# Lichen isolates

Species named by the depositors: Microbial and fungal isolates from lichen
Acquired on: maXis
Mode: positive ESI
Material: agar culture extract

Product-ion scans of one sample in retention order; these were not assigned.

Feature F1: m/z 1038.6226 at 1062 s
major (>20%) | 1038.6118
minor (<20%) | 131.9386,226.9513,245.8905,282.2781,289.1511,310.9359,375.2511,387.1455,722.4583,729.3989,730.4351,869.9153,940.6362,1015.5510,1016.6194,1017.6386,1020.5750,1021.5968,1031.6520,1032.6404,1036.6177

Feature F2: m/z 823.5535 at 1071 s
major (>20%) | 158.9633,217.1038,218.1065,226.9537,291.3475,346.6984,362.9193,381.3159,482.3713,530.7763,548.9683,552.9299,581.9812,615.5135,632.0262,692.8930,704.6358,724.0944,745.0126,759.0066,786.1514,798.0265

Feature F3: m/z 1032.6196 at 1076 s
major (>20%) | 156.9962,158.9634,356.2018,413.2200,441.2606,455.3181,457.3206,463.2473,578.4004,604.8111,710.4404,856.6333,873.6392,934.9843,1016.6174,1016.6433,1017.6199,1018.6223,1018.7951,1019.6116,1020.5938,1029.5914

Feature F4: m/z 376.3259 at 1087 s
major (>20%) | 376.3211
minor (<20%) | 165.0686,167.0332,200.1001,226.8730,237.2291,239.1520,265.1117,278.0435,297.2379,306.1459,306.8882,307.1532,319.2340,320.1628,323.7161,329.2434,334.1150,341.2174,356.0067,374.1872

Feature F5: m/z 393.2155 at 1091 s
major (>20%) | 176.1469,245.1946,246.2335,311.2197,325.2899,329.1603,330.7836,375.3468,391.2818,391.3383

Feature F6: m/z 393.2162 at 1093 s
major (>20%) | 121.0857,158.9663,303.3695,310.6965,333.8528,346.1021,391.2083,391.3331

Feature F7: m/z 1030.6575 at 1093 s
major (>20%) | 1030.6422
minor (<20%) | 170.9580,218.9214,359.1150,375.2309,444.1248,475.1457,559.7463,603.4753,609.0079,644.5164,668.6274,708.4026,805.3582,827.8059,892.2322,903.5037,985.8346,1014.2195,1016.6387,1028.6652,1028.9397

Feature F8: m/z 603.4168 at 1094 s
major (>20%) | 156.0957,161.0227,165.0967,173.0797,186.1266,364.9279,371.2820,428.1233,469.3244,470.8174,519.5475,519.9559,530.6207,545.3001,554.4335,555.4416,559.4217,566.0079,586.5470,600.3621,600.4609,601.4609

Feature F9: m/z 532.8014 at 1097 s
major (>20%) | 102.0542,132.1017,139.1111,279.1195,284.1228,309.1594,339.6783,340.1259,356.1063,380.1858,399.1859,406.2100,411.6514,416.1288,442.1931,465.2036,468.4880,484.2195,486.2134,510.2438,529.4095,531.2935

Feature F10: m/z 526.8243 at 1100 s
major (>20%) | 127.1070,173.0775,269.2332,347.2063,359.2318,365.2471,391.2633,416.2190,463.2428,480.2263,509.8213,523.6042,524.8138,525.2955

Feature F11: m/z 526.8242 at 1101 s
major (>20%) | 102.0643,117.0571,122.0974,254.1316,262.1964,335.1523,362.8851,391.2733,399.3056,449.3662,467.3944,481.2630,488.9935,491.3951,491.7790,513.3010,523.2647,524.3085,525.2666,525.3044

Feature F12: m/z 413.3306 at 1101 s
major (>20%) | 145.0919,207.7621,301.1618,308.1443,311.2826,355.3193,362.0174,371.1476,376.2956,411.2360

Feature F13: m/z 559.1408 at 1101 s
major (>20%) | 151.1473,209.0263,217.0261,221.1297,251.1200,279.1528,279.9981,305.9958,333.9800,373.0954,424.2115,431.6513,529.3695,556.0558,556.3862,557.3097,557.4672

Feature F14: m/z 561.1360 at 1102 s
major (>20%) | 559.1299,559.3822,561.1308
minor (<20%) | 223.0606,225.0477,320.1055,325.1712,329.2250,347.2026,407.2697,411.1589,446.7037,447.0698,480.6670,491.5186,525.8083,534.3026,539.7970,543.7888,558.5461,559.2283,559.2801

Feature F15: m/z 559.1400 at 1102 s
major (>20%) | 331.3123,358.8475,359.1907,372.1095,380.3375,390.7285,399.3083,432.8559,441.2566,443.8567,444.1922,463.3246,504.4747,504.8458,513.3511,513.5857,516.8926,530.2405,542.4813,555.8698,556.3709,557.5425

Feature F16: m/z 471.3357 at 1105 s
major (>20%) | 129.9938,182.9848,226.9574,264.1662,265.9569,268.8351,302.9157,344.7299,395.2658,427.2834,430.2427,444.2718,469.2253,469.3311

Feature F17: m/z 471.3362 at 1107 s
major (>20%) | 173.0804,195.1312,229.2053,232.9873,265.9620,274.9724,338.6708,377.9272,387.2273,407.1699,428.2720,432.9845,438.3893,460.8007,469.3308,469.3868

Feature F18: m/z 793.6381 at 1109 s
major (>20%) | 221.1747,250.1776,266.1735,408.3062,409.3126
minor (<20%) | 136.0741,150.0862,151.0993,178.1204,193.1569,206.1464,209.1506,222.1793,236.1636,267.1767,334.2998,362.3011,406.2886,410.3097,775.6990,791.6850,791.7296

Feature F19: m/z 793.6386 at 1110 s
major (>20%) | 221.1764,250.1779,266.1764,408.3087,409.3146
minor (<20%) | 136.0730,150.0901,173.0833,177.1048,206.1535,220.1683,222.1816,236.1583,237.1683,248.1597,251.1827,334.3075,362.3012,381.3016,406.2987,410.3033,791.7333

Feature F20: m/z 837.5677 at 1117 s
major (>20%) | 217.1076,393.3161,403.1979,406.3493,421.2455,429.2510,468.7194,480.3690,487.4046,495.3371,517.3976,549.3026,573.5598,575.5178,652.1058,670.6238,688.6487,701.7944,755.6052,765.7639,769.6295,821.8474

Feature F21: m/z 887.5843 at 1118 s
major (>20%) | 217.1123,301.1479,311.2861,413.2844,424.9045,441.3049,455.3175,457.2862,469.6517,499.3788,560.3395,615.6071,641.4124,677.3685,749.8987,774.6808,850.9799,862.3801,883.5895,883.8868,883.9814,885.8939

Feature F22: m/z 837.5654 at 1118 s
major (>20%) | 837.5551
minor (<20%) | 139.0899,140.8772,150.0408,173.0827,175.0811,217.1111,222.1845,235.1824,240.0389,274.9686,345.2693,369.2328,393.2026,408.3024,422.3499,455.3390,467.2652,470.3507,592.2917,608.2319,834.7803

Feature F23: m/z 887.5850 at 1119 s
major (>20%) | 170.9946,265.1539,266.1725,362.2943,372.1715,395.2819,409.3293,419.3602,427.2963,441.2889,467.3563,469.3196,472.3262,499.3781,548.8245,591.4938,642.7952,668.9782,694.8809,883.7693,885.6071,885.6760

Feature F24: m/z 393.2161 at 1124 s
major (>20%) | 124.0806,133.0888,154.0168,155.0163,156.9709,167.0232,174.0193,184.9876,189.1314,190.9945,205.0891,211.8593,228.0621,319.2168,331.1840,332.1744,346.0623,349.1834,354.1943,360.2332,367.1961,391.2956

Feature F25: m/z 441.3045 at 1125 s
major (>20%) | 160.9899,214.1321,230.1553,242.1530,252.8642,293.0999,302.1022,316.1830,348.9820,371.1584,372.1608,374.9921,380.0541,383.2970,391.3030,421.4698,422.4265,438.2335,439.1602,439.2295,439.2672,439.3760

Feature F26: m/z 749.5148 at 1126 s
major (>20%) | 129.9887,159.1291,172.9860,205.2454,213.1732,215.0662,217.1045,243.1140,252.0957,302.1403,334.1185,339.9243,363.3746,377.2231,441.2960,447.2763,455.3139,500.7265,550.0044,580.9833,728.4931,746.7089

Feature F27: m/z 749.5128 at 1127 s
major (>20%) | 149.1254,222.0983,268.1628,327.1945,327.2809,328.9899,338.1573,377.1682,407.3054,417.2912,450.1212,471.1448,480.4133,493.4128,508.4599,539.7732,640.9228,643.5103,665.9067,670.7742,680.1730,747.3983

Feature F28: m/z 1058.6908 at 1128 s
major (>20%) | 129.9839,142.9375,163.0722,164.8766,271.0813,321.3314,442.3165,455.2878,465.3525,485.3470,489.4070,573.3250,642.6346,643.5161,809.5029,862.4908,1028.7983,1052.6025,1053.6158,1054.6277,1055.6449,1056.6453

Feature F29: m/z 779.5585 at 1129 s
major (>20%) | 77.9389,129.9839,185.0797,217.1139,247.1647,261.1403,303.9485,318.7074,337.1375,441.9543,456.2608,508.7924,578.2513,580.8098,601.6720,693.9827,723.4138,735.4381,759.8013,775.6890,775.9828,777.6193

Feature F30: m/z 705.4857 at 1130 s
major (>20%) | 97.0445,123.1133,158.9688,163.1410,173.0802,217.0995,320.2409,333.2567,354.7682,368.1782,369.2406,387.2697,399.2523,429.3306,562.4194,599.0635,635.0822,675.1381,676.4523,701.5574,702.5981,703.4213

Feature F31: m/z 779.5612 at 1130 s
major (>20%) | 146.1223,147.0428,184.0779,218.1065,243.9432,283.1877,342.6745,347.1878,365.1252,412.2939,415.1722,440.9093,441.2947,479.3110,551.5129,568.5627,626.2205,634.4203,642.1589,776.4055,777.5364,777.6366

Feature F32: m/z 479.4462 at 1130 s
major (>20%) | 163.0749,175.9540,225.1359,321.3210,322.3310,421.3563,441.2976,442.3003,459.4118,461.4275,462.3181,462.4286
minor (<20%) | 117.0765,125.1041,154.0583,165.0404,192.9933,217.0988,339.1760,353.6631,420.0448,444.8087

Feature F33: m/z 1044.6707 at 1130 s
major (>20%) | 229.1359,243.1481,427.2341,436.3492,442.2686,469.9065,505.2793,697.3535,848.6246,954.5046,1009.6863,1030.6354,1031.6423,1036.6951,1041.7375,1041.9791,1042.6659
minor (<20%) | 567.3817,590.8398,595.3718,607.3293,645.4565

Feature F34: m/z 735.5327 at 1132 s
major (>20%) | 111.0992,164.0092,173.0778,202.0107,242.2213,262.9612,285.8503,362.9273,441.2861,442.3008,446.0106,536.3237,587.6326,592.3557,652.9626,673.0151,676.7689,679.5366,716.9205,731.7280,732.9269,733.5185

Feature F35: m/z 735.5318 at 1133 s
major (>20%) | 119.8602,197.0709,244.1610,304.9734,319.2268,320.2518,321.1393,321.1678,322.0351,355.6724,367.3196,377.3236,441.3076,457.3122,495.6046,538.2956,567.3725,620.7343,661.4954,686.4280,719.5853,732.8994

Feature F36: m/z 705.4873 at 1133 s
major (>20%) | 107.9685,177.1017,193.0819,244.8460,283.0439,289.1437,291.1593,291.1983,358.9681,362.3055,419.3559,426.1818,430.9076,468.2471,481.1300,532.7961,544.7984,561.8251,605.4673,642.2903,703.4788,703.9444

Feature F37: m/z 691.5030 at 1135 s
major (>20%) | 691.4965
minor (<20%) | 110.1111,185.0745,217.1083,271.9770,280.2247,334.2130,355.0607,462.9432,475.3801,533.4577,551.5015,552.5198,584.4952,627.5760,661.9488,670.9713,673.5101,687.9982,688.4263,689.5392,689.6047

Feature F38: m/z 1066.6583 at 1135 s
major (>20%) | 441.2844,539.2554,577.3180,640.0564,677.3574,724.4586,729.4116,849.6905,937.4976,968.6710,1001.9461,1044.6608,1045.6429,1048.6129,1048.9406,1049.6388,1050.6439,1051.6776,1061.6409,1062.3003,1062.6100,1064.4031

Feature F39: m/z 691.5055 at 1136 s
major (>20%) | 153.0518,197.1040,197.8872,203.1688,311.2889,320.2226,355.0676,385.7941,387.3985,458.1373,539.8055,549.4667,552.5103,598.4781,601.2323,650.1057,659.6198,687.5638,688.1223,688.5348,689.5050,689.5514

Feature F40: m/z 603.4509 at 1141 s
major (>20%) | 603.4464
minor (<20%) | 136.1066,173.0858,258.8433,405.0765,419.3158,420.2211,471.0342,472.3526,483.4299,511.3966,598.1834,601.4025,601.4691

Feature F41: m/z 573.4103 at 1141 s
major (>20%) | 235.2410,383.2976,395.1398,398.8119,447.3865,454.3044,501.4669,540.5985,551.8038,552.5942,553.4976,557.4990,571.4120,571.4653

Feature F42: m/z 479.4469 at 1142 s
major (>20%) | 125.1069,225.1438,271.8659,283.1705,298.3438,315.1580,318.9109,321.3228,322.3321,378.2914,421.3546,437.3443,441.2948,442.3027,442.3449,461.4306,462.4401
minor (<20%) | 304.9773,361.3142,420.3353,422.3563,440.0038

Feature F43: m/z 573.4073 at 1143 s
major (>20%) | 573.3990
minor (<20%) | 68.0335,131.9865,261.1346,263.1615,358.8027,409.3981,411.2647,441.2959,448.7303,452.8335,517.3685,518.4827,527.4034,546.4309,557.3890,559.3990,559.5073,570.3607,570.8678,571.4415,571.8098

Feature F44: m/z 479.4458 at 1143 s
major (>20%) | 113.0779,125.1024,154.0932,210.0121,303.7585,321.1111,321.3243,322.3358,421.3571,441.2943,442.3112,461.4263,462.4301,462.4365
minor (<20%) | 152.1132,159.1193,197.1662,226.1423,425.2995,441.1609,463.3166,466.3375

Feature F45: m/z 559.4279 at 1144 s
major (>20%) | 103.0986,165.1608,179.0381,210.1851,243.9498,329.2581,340.1890,350.0722,383.2975,404.8921,427.7163,441.8802,474.7995,477.4835,498.6849,500.4377,508.5468,514.0689,520.5150,555.8129,557.3436,557.4705

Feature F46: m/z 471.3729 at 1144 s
major (>20%) | 99.0212,172.1156,194.0042,216.9532,271.2459,336.9882,365.2022,376.2269,405.1244,438.7812,452.3888,456.3385,459.9127,469.2609,469.3251,469.3792

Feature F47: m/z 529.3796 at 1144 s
major (>20%) | 107.0873,226.9511,251.9981,263.2260,269.0280,283.1681,285.9413,304.1783,337.1380,417.2397,423.3397,430.2845,449.3291,460.7667,471.8594,473.2785,473.3954,481.2485,483.3579,526.3425,526.3936,526.8132

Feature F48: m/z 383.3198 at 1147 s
major (>20%) | 172.9570,175.1442,183.8849,207.1715,216.9234,229.1687,248.2893,287.1129,291.2047,295.3083,323.2931,349.0889,350.2761,364.2966,366.1680,368.8465,376.1217,378.7084,380.2088,381.2554

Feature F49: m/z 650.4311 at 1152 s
major (>20%) | 142.1674,144.0794,153.1553,174.0842,217.1072,219.1185,228.1092,237.2991,260.2467,317.1847,320.1620,448.3199,495.9758,505.5425,522.1492,544.7926,605.7648,606.4067,647.4427,647.9370,648.4272,648.5101

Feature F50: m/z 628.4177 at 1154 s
major (>20%) | 226.9657,244.1608,337.1374,372.3334,399.2722,488.3424,510.3158,619.2719,624.6211,625.6295,626.6328
minor (<20%) | 210.0866,217.1009,333.2675,340.3448,341.3688,353.2290,439.5312,442.2978,444.2547,464.1429,607.6236

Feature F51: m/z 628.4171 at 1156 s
major (>20%) | 173.0792,213.1411,311.2912,312.2912,338.0186,352.9821,531.3312,533.8115,560.9099,579.3290,585.5204,586.5081,599.3849,608.2418,618.8510,624.6305,625.4954,625.5432,625.6271,626.4233,626.5513,626.6221

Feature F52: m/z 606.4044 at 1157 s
major (>20%) | 111.1138,173.0770,185.1152,218.1008,281.1385,288.1395,305.2029,369.8913,382.1212,422.0257,439.1612,447.0365,455.2744,457.3420,506.7929,537.8986,595.9017,599.2636,603.4249,603.9305,604.4221,604.5469

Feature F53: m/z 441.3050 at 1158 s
major (>20%) | 149.0844,185.0177,200.9370,245.0730,263.7231,295.1410,316.1440,316.1794,339.0002,341.9381,361.7222,376.2920,381.3355,385.3258,395.1747,396.1525,397.2665,406.9486,410.9412,421.3651,439.2935,439.7901

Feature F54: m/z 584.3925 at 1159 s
major (>20%) | 130.1589,217.1054,226.9478,243.9464,311.8238,344.2533,366.2675,411.9384,446.8638,447.8910,525.4708,532.3091,561.9429,562.8633,566.5571,573.9096,576.7548,581.5158,581.8932,582.4064,582.4633,582.5049

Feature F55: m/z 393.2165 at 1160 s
major (>20%) | 116.9860,148.8243,158.9633,182.0999,223.0248,226.9437,234.0026,253.0982,259.1628,263.1253,287.2310,317.2771,331.0945,331.1923,332.0367,390.3739,391.1844,391.2177,391.3537

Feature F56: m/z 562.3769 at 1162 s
major (>20%) | 90.9763,217.0998,254.1288,315.3521,406.4594,408.0737,541.4083,546.4994,551.8595,559.3819,559.5112,560.3936,560.5215
minor (<20%) | 166.0931,210.9764,281.2989,288.1802,430.9493,450.2745,499.3739,559.9025,560.6721

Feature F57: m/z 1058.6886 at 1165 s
major (>20%) | 1058.6769
minor (<20%) | 125.0066,236.9900,253.1111,265.9646,312.1859,331.2325,337.1412,441.2947,451.7873,463.1960,546.0487,616.4079,642.1793,643.5233,644.5374,774.1111,790.6450,888.7760,1044.6469,1045.6492,1050.7677

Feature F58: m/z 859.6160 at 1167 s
major (>20%) | 441.2971,442.3010
minor (<20%) | 107.9664,171.0101,201.0979,217.1583,226.9566,243.9341,248.9770,287.9605,298.9212,304.9804,315.1592,401.9455,439.2938,496.9304,575.1121,624.8669,686.6420,821.7534,855.8242,857.7915

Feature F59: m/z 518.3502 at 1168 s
major (>20%) | 129.9909,153.1038,158.9584,226.9447,244.0707,269.2659,298.9175,301.2137,320.8681,321.2068,337.1447,352.2609,362.9383,381.3035,392.9818,423.3635,454.3181,458.3212,459.2207,515.3608,515.8613,516.3543

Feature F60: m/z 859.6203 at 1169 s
major (>20%) | 441.2977,442.2941
minor (<20%) | 184.8904,226.9668,243.9525,265.9624,304.9712,337.1265,386.2404,441.1434,441.4160,443.9109,511.8277,524.9052,543.9251,550.9381,565.2361,642.0076,812.7403,840.5154,843.6515,857.1943

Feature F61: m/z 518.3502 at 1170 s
major (>20%) | 518.3441
minor (<20%) | 122.0648,129.9890,133.0819,184.8882,276.1589,299.0698,314.7026,394.8830,449.3086,449.3879,455.1027,462.2980,474.1844,478.0974,503.3007,503.3588,507.8565,515.3520,515.4055,516.3589,516.7806

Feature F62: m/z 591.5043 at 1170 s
major (>20%) | 173.0784,588.3973,591.4958
minor (<20%) | 70.9737,114.0855,167.1905,173.1095,174.0719,217.1089,226.9483,277.2084,282.2715,285.2991,293.1074,315.1865,512.3111,566.8051,567.2979,571.3630,587.4068,589.4004,589.8792

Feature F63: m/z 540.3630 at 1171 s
major (>20%) | 441.2914,540.3582
minor (<20%) | 129.9827,146.1161,156.0437,166.0889,167.0625,172.0121,217.1019,226.8773,282.2859,335.2968,336.9242,373.1699,440.9835,442.2961,457.2641,457.3832,465.2145,517.2217,529.8745,538.5748
